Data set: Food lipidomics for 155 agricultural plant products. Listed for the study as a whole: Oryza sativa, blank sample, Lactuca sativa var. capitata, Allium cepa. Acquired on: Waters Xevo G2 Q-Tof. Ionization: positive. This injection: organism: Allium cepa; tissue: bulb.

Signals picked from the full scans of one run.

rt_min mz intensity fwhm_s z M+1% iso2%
6.03 711.470 3.2e2 6 - - -
6.03 1012.782 2.8e2 4 - - -
6.03 698.250 2.8e2 4 - - -
6.03 845.663 2.7e2 4 - - -
6.04 874.648 6.8e2 13 1 39 -
6.04 279.162 5.6e2 10 - - -
6.04 1066.862 4.1e2 5 - - -
6.04 716.502 3.3e2 7 - - -
6.04 906.703 2.9e2 5 - - -
6.05 1066.826 4.4e2 4 - - -
6.05 427.369 3.3e2 3 - - -
6.05 850.630 3.2e2 5 - - -
6.06 710.480 9.5e2 15 - - -
6.06 782.574 6.2e2 9 1 48 -
6.06 1026.796 4.4e2 7 - - -
6.06 759.579 4.2e2 4 - - -
6.06 171.149 3.9e2 23 - - -
6.06 118.087 3.1e2 9 - - -
6.07 573.491 9.3e2 6 1 20 -
6.07 1053.743 9.0e2 4 - - -
6.07 714.502 5.4e2 3 - - -
6.07 671.460 4.7e2 7 - - -
6.08 816.635 9.5e2 3 - - -
6.08 690.641 4.3e2 6 - - -
6.10 758.557 8.5e2 7 - - -
6.10 858.737 5.1e2 6 - - -
6.10 111.092 2.8e2 9 - - -
6.12 726.706 8.0e2 5 - - -
6.12 847.627 5.3e2 8 - - -
6.12 691.499 5.1e2 5 - - -
6.12 1011.774 3.2e2 9 - - -
6.13 714.531 5.8e2 4 - - -
6.13 688.468 4.7e2 6 - - -
6.13 1458.919 4.6e2 4 - - -
6.13 1022.799 4.3e2 6 - - -
6.14 994.770 7.3e2 7 - - -
6.14 846.712 6.6e2 6 1 50 -
6.14 973.785 4.9e2 7 - - -
6.14 713.491 3.4e2 20 - - -
6.14 783.568 3.0e2 7 - - -
